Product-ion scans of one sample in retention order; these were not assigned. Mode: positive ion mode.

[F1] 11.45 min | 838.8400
226.952 (100);
158.964 (61);
90.977 (52);
362.926 (12);
226.973 (5);
430.917 (4);
415.144 (4);
294.940 (3);
409.188 (3);
422.922 (3);
532.069 (3);
419.872 (3);
447.883 (3);
300.101 (3)

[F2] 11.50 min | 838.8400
226.952 (100);
158.964 (60);
90.977 (49);
362.928 (13);
430.917 (4);
566.889 (4);
747.717 (2);
294.938 (2);
715.487 (2);
530.904 (2);
195.922 (2);
182.178 (2);
200.954 (2);
84.111 (2)

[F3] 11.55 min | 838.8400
226.952 (100);
158.964 (62);
90.977 (42);
362.928 (13);
430.915 (7);
289.681 (2);
158.183 (2);
220.251 (2);
398.005 (2);
57.973 (2);
59.015 (1)

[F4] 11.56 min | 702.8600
226.952 (100);
90.977 (61);
158.964 (57);
430.914 (30);
362.927 (11);
227.201 (9);
498.903 (4);
294.939 (2);
89.060 (2);
236.888 (2);
271.843 (2);
181.036 (2);
154.915 (1);
105.017 (1)

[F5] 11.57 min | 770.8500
226.952 (100);
90.977 (59);
158.964 (53);
362.927 (12);
498.904 (11);
430.914 (10);
294.939 (2);
175.210 (2);
759.100 (2);
497.462 (2);
209.838 (2);
69.947 (1);
50.976 (1)

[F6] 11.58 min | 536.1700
299.062 (100);
167.056 (36);
536.166 (31);
149.045 (25);
73.047 (17);
281.051 (16);
91.058 (15);
344.978 (12);
519.140 (12);
503.108 (10);
415.037 (9);
239.095 (9);
359.029 (7);
283.031 (7)

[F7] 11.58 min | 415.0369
415.038 (100);
91.057 (55);
344.977 (42);
73.047 (19);
114.074 (16);
89.060 (6);
91.912 (6);
367.993 (5);
56.927 (3)

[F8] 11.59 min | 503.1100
299.062 (100);
503.108 (58);
167.056 (57);
91.057 (33);
149.045 (28);
344.977 (19);
239.095 (16);
281.051 (16);
415.037 (15);
73.047 (13);
359.030 (10);
283.030 (6);
221.085 (5);
114.074 (4)

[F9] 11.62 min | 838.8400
226.952 (100);
158.964 (60);
90.977 (50);
362.927 (16);
430.915 (9);
294.939 (3);
91.912 (3);
216.992 (2);
140.159 (2);
151.085 (1);
52.056 (1)

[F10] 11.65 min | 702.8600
226.952 (100);
90.977 (68);
158.964 (58);
430.913 (30);
362.927 (8);
227.201 (3);
498.903 (3);
566.896 (2);
91.910 (2);
637.628 (2);
294.938 (2);
94.017 (1);
168.143 (1);
197.864 (1)

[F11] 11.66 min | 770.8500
226.952 (100);
90.977 (74);
158.964 (68);
430.916 (12);
362.927 (10);
498.902 (9);
294.937 (2);
564.156 (2);
107.028 (2);
259.218 (2);
216.895 (1);
106.892 (1);
276.965 (1);
90.002 (1)

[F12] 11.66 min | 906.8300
226.952 (100);
158.964 (58);
90.977 (47);
362.929 (17);
430.912 (4);
482.762 (3);
294.942 (3);
503.550 (3);
381.018 (3);
279.248 (2);
105.998 (2);
139.003 (2);
58.047 (2)

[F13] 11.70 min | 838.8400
226.952 (100);
158.964 (58);
90.977 (44);
362.927 (13);
294.940 (3);
566.883 (2);
430.913 (2);
248.878 (2);
678.506 (2);
358.779 (1);
313.974 (1);
128.051 (1);
280.281 (1);
77.984 (1)

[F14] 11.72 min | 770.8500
226.952 (100);
158.964 (61);
90.977 (53);
430.917 (9);
362.926 (9);
498.903 (8);
226.988 (2);
566.887 (2);
294.939 (2);
553.411 (2);
428.078 (2);
91.912 (2);
304.141 (1);
111.138 (1)

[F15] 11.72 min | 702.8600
226.952 (100);
158.964 (59);
90.977 (56);
430.915 (28);
362.926 (10);
227.202 (5);
498.903 (2);
91.912 (2);
566.889 (2);
571.460 (1)

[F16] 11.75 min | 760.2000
371.102 (100);
355.071 (92);
299.062 (82);
91.058 (72);
225.043 (56);
223.064 (53);
285.010 (52);
73.047 (35);
359.030 (23);
429.089 (16);
114.074 (13);
167.056 (13);
227.022 (11);
281.052 (10)

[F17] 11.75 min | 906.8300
226.952 (100);
158.964 (74);
90.977 (55);
362.928 (17);
430.913 (4);
294.937 (3);
721.783 (3);
74.017 (3);
265.228 (3);
365.118 (3);
375.783 (3);
95.887 (2);
95.881 (2);
94.019 (2)

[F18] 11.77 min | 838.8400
226.952 (100);
158.964 (60);
90.977 (49);
362.928 (15);
430.914 (9);
566.887 (3);
294.938 (3);
634.873 (2);
669.258 (2);
211.236 (1);
291.943 (1);
80.111 (1);
223.926 (1);
158.843 (1)

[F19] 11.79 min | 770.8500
226.952 (100);
158.964 (62);
90.977 (56);
362.928 (11);
498.901 (9);
430.914 (8);
294.939 (3);
517.782 (1);
162.189 (1);
89.073 (1);
100.928 (1)

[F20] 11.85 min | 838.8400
226.952 (100);
158.964 (63);
90.977 (47);
362.927 (16);
430.915 (8);
226.929 (3);
294.938 (2);
566.885 (2);
91.910 (2);
374.041 (1);
727.524 (1);
229.044 (1);
108.946 (1);
479.782 (1)

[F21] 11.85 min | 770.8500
226.952 (100);
158.964 (63);
90.977 (55);
362.927 (12);
430.917 (9);
498.902 (8);
91.912 (5);
294.941 (2);
489.026 (1);
363.946 (1);
185.033 (1);
160.175 (1);
58.038 (1);
123.970 (1)

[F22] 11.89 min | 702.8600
226.952 (100);
90.977 (64);
158.964 (62);
430.914 (32);
362.928 (9);
227.202 (6);
498.902 (6);
91.911 (4);
566.893 (2);
89.060 (2);
255.050 (1);
359.856 (1);
542.038 (1);
118.925 (1)

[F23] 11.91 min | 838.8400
226.952 (100);
158.964 (60);
90.977 (50);
362.928 (14);
566.887 (5);
430.915 (5);
294.941 (3);
498.903 (2);
91.913 (2);
449.697 (1);
200.997 (1);
225.865 (1);
73.881 (1)

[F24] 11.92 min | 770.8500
226.952 (100);
158.964 (69);
90.977 (61);
362.928 (13);
430.915 (11);
498.903 (8);
294.939 (3);
566.895 (2);
517.318 (1)

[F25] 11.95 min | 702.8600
226.952 (100);
90.977 (60);
158.964 (54);
430.914 (29);
362.928 (9);
227.201 (5);
498.901 (4);
294.939 (3);
566.893 (2);
420.516 (1);
89.060 (1);
420.452 (1);
336.764 (1);
91.902 (1)

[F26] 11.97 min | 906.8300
226.952 (100);
158.964 (50);
90.977 (43);
362.926 (17);
294.940 (3);
299.063 (3);
188.967 (2);
210.891 (2);
203.777 (2);
629.317 (2);
286.338 (2)

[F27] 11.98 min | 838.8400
226.952 (100);
158.964 (74);
90.977 (55);
362.927 (14);
430.917 (7);
294.939 (5);
566.894 (2);
551.434 (2);
320.028 (1);
378.861 (1);
135.067 (1);
130.920 (1)

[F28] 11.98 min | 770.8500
226.952 (100);
90.977 (59);
158.964 (58);
362.929 (11);
498.902 (10);
430.915 (9);
294.940 (5);
91.910 (2);
91.915 (1);
566.897 (1);
763.277 (1);
311.715 (1);
109.099 (1);
309.173 (1)

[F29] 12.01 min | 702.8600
226.952 (100);
158.964 (60);
90.977 (59);
430.914 (26);
362.928 (8);
227.201 (7);
566.891 (2);
294.939 (2);
498.903 (2);
140.850 (1);
286.030 (1);
67.882 (1);
80.101 (1)

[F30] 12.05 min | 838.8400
226.952 (100);
158.964 (59);
90.977 (48);
362.927 (16);
430.914 (6);
91.913 (3);
294.939 (2);
566.888 (2);
788.794 (2);
544.320 (1);
463.040 (1);
132.073 (1);
175.088 (1)

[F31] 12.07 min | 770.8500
226.952 (100);
158.964 (56);
90.977 (52);
362.928 (12);
498.903 (6);
430.914 (6);
294.940 (2);
566.886 (2);
174.067 (1);
316.043 (1);
137.113 (1);
144.822 (1);
153.035 (1)

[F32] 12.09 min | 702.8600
226.952 (100);
158.964 (63);
90.977 (59);
430.914 (26);
362.926 (10);
227.201 (5);
566.892 (4);
91.912 (2);
498.902 (2);
294.941 (1);
347.873 (1);
502.424 (1);
607.765 (1);
308.888 (1)

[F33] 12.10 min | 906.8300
226.952 (100);
158.964 (73);
90.977 (46);
362.928 (17);
430.914 (3);
634.877 (3);
294.939 (3);
360.354 (2);
280.862 (2);
297.018 (2);
91.910 (2);
91.083 (2)

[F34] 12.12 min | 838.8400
226.952 (100);
158.964 (62);
90.977 (50);
362.928 (11);
430.916 (6);
566.885 (5);
294.938 (4);
91.913 (2);
686.467 (2);
581.629 (1);
498.903 (1);
177.076 (1);
148.899 (1)

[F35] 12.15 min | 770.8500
226.952 (100);
158.964 (62);
90.977 (57);
362.928 (10);
430.913 (9);
498.904 (7);
566.886 (4);
294.938 (1);
678.007 (1);
666.798 (1)

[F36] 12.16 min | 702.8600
226.952 (100);
90.977 (57);
158.964 (55);
430.914 (31);
362.927 (9);
498.903 (4);
566.889 (2);
227.201 (2);
91.910 (2);
89.060 (2);
91.915 (1)

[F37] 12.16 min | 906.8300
226.952 (100);
158.964 (58);
90.977 (49);
362.929 (12);
430.916 (4);
294.939 (3);
237.265 (2);
334.992 (2);
380.708 (2);
743.878 (2);
899.059 (2);
247.162 (2);
620.087 (2);
224.912 (2)

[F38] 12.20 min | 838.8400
226.952 (100);
158.964 (64);
90.977 (43);
362.925 (13);
430.913 (7);
566.889 (5);
294.939 (2);
462.512 (1);
91.910 (1);
498.909 (1);
555.192 (1);
366.780 (1);
180.143 (1);
524.559 (1)

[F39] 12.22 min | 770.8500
226.952 (100);
158.964 (69);
90.977 (53);
362.927 (11);
430.915 (10);
498.903 (9);
294.939 (2);
566.890 (2);
91.911 (2);
203.800 (1);
235.796 (1);
498.382 (1);
705.095 (1);
93.988 (1)

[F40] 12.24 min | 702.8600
226.952 (100);
158.964 (58);
90.977 (57);
430.914 (26);
362.927 (11);
498.904 (4);
566.892 (4);
227.201 (4);
91.911 (2);
294.940 (1);
157.015 (1)

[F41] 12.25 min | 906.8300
226.952 (100);
158.964 (60);
90.977 (44);
362.928 (12);
430.915 (5);
294.938 (2);
589.573 (2);
113.103 (2);
577.544 (2);
107.955 (2);
781.883 (2);
143.112 (2);
60.045 (1);
83.082 (1)

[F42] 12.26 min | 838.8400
226.952 (100);
158.964 (58);
90.977 (47);
362.926 (12);
430.910 (8);
294.939 (6);
566.887 (2);
91.910 (2);
802.976 (1);
91.915 (1);
90.040 (1)

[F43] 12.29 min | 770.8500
226.952 (100);
158.964 (63);
90.977 (54);
430.916 (9);
362.926 (8);
498.900 (8);
91.913 (2);
294.939 (1);
566.887 (1);
540.704 (1);
355.714 (1)

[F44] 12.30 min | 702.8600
226.952 (100);
158.964 (56);
90.977 (49);
430.914 (25);
362.926 (9);
498.902 (5);
566.893 (5);
227.202 (4);
294.940 (1);
330.087 (1)

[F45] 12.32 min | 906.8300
226.952 (100);
158.964 (64);
90.977 (46);
362.927 (18);
430.914 (7);
310.715 (2);
294.941 (2);
840.493 (2);
309.690 (2);
105.967 (1);
108.977 (1)

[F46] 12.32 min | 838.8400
226.952 (100);
158.964 (60);
90.977 (49);
362.928 (15);
430.914 (6);
566.889 (5);
294.938 (4);
91.913 (2)

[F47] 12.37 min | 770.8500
226.952 (100);
158.964 (58);
90.977 (52);
362.927 (11);
498.902 (10);
430.915 (9);
294.938 (3);
566.890 (2);
712.280 (1);
433.929 (1);
392.278 (1)

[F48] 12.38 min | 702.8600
226.952 (100);
158.964 (60);
90.977 (52);
430.914 (25);
362.927 (9);
498.904 (4);
227.202 (4);
566.895 (3);
294.941 (1);
91.914 (1)

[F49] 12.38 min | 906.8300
226.952 (100);
158.964 (55);
90.977 (48);
362.927 (18);
634.875 (2);
500.781 (2);
835.021 (2);
91.914 (2)

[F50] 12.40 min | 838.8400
226.952 (100);
158.964 (61);
90.977 (48);
362.927 (14);
430.915 (7);
566.890 (4);
294.940 (4);
91.912 (4);
637.418 (1);
634.880 (1)

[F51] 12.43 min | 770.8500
226.952 (100);
158.964 (61);
90.977 (56);
362.927 (11);
498.903 (9);
430.915 (9);
294.940 (2);
566.891 (1);
170.797 (1);
634.878 (1);
666.066 (1)

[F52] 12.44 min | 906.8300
226.952 (100);
158.964 (76);
90.977 (51);
362.927 (19);
430.914 (6);
294.938 (5);
426.809 (2);
94.075 (2);
523.375 (2);
315.152 (2);
67.030 (2)

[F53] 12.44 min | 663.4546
495.266 (100);
663.455 (88);
383.141 (60);
439.204 (57);
327.078 (43);
551.329 (38);
57.070 (35);
607.392 (33);
147.117 (5);
251.047 (4);
307.108 (2)

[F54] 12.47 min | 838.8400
226.952 (100);
158.964 (65);
90.977 (48);
362.927 (14);
430.915 (6);
294.939 (5);
566.889 (4);
498.900 (2);
837.288 (1);
245.979 (1);
335.410 (1);
536.519 (1);
178.088 (1);
213.107 (1)

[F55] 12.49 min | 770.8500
226.952 (100);
158.965 (57);
90.977 (51);
430.916 (11);
362.926 (10);
498.901 (9);
566.889 (4);
706.986 (1);
91.912 (1);
554.239 (1);
294.939 (1);
245.064 (1);
618.129 (1)

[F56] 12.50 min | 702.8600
226.952 (100);
158.964 (61);
90.977 (60);
430.915 (31);
362.927 (7);
227.201 (6);
566.887 (4);
498.905 (3);
91.912 (2);
251.757 (1);
89.060 (1);
430.793 (1);
652.881 (1);
174.219 (1)

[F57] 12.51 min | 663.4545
495.267 (100);
663.456 (73);
439.203 (54);
383.143 (42);
551.333 (39);
327.078 (34);
607.394 (25);
57.070 (21);
555.698 (5);
251.047 (4);
147.117 (4);
574.725 (4);
91.915 (4);
91.910 (4)

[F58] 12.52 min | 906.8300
226.952 (100);
158.964 (59);
90.977 (59);
362.926 (22);
294.938 (4);
430.915 (3);
634.874 (2);
863.661 (2);
284.199 (2);
211.808 (2);
638.592 (2);
139.950 (2);
196.914 (2);
111.088 (2)

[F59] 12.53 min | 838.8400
226.952 (100);
158.964 (68);
90.977 (49);
362.927 (17);
430.915 (5);
91.912 (2);
566.886 (2);
294.938 (2);
373.147 (1);
498.904 (1);
204.854 (1);
211.991 (1);
104.943 (1);
102.943 (1)

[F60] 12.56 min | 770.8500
226.952 (100);
158.964 (63);
90.977 (57);
362.928 (13);
430.914 (11);
498.900 (7);
294.942 (3);
566.888 (1);
378.113 (1);
215.091 (1);
478.429 (1);
177.860 (1)

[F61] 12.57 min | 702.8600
226.952 (100);
158.964 (64);
90.977 (61);
430.915 (33);
362.927 (10);
227.201 (5);
498.902 (2);
566.888 (2);
294.939 (2);
91.914 (1);
483.191 (1);
469.811 (1);
551.980 (1)

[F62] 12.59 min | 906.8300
226.952 (100);
158.965 (68);
90.977 (48);
362.925 (15);
91.912 (3);
430.917 (3);
565.224 (2);
116.042 (2);
80.018 (1);
64.011 (1)

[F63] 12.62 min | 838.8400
226.952 (100);
158.964 (70);
90.977 (53);
362.927 (16);
430.912 (7);
294.939 (5);
566.892 (5);
765.685 (1);
91.912 (1);
384.094 (1);
306.185 (1);
56.085 (1)

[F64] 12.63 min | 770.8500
226.952 (100);
158.964 (65);
90.977 (54);
362.928 (11);
430.914 (10);
498.900 (10);
566.890 (4);
91.911 (2);
471.054 (1);
102.011 (1)

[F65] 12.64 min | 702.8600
226.952 (100);
90.977 (63);
158.964 (62);
430.915 (31);
362.926 (8);
227.201 (4);
498.904 (2);
566.894 (2);
294.940 (2);
514.416 (1);
133.086 (1)

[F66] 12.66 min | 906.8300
226.952 (100);
158.964 (59);
90.977 (48);
362.927 (16);
91.912 (4);
430.912 (3);
498.897 (2);
280.190 (2);
618.589 (2);
272.024 (2);
280.780 (2);
150.846 (1);
88.960 (1)

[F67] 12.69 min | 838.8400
226.952 (100);
158.964 (72);
90.977 (60);
362.926 (13);
430.914 (5);
294.939 (4);
566.892 (2);
282.318 (1);
406.134 (1);
243.945 (1)

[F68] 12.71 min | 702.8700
226.952 (100);
90.977 (61);
158.964 (61);
430.914 (32);
362.927 (9);
566.888 (5);
498.902 (4);
294.939 (2)

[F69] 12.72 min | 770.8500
226.952 (100);
158.964 (49);
90.977 (48);
362.926 (18);
498.899 (17);
430.915 (11);
91.912 (6);
294.940 (3);
64.978 (3);
566.891 (2);
367.986 (2);
233.118 (2);
547.933 (2);
78.052 (2)

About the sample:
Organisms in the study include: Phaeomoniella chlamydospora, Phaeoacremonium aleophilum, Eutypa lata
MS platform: Q Exactive
Material: fungal culture extract
Data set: Fungal Siderophores
Repository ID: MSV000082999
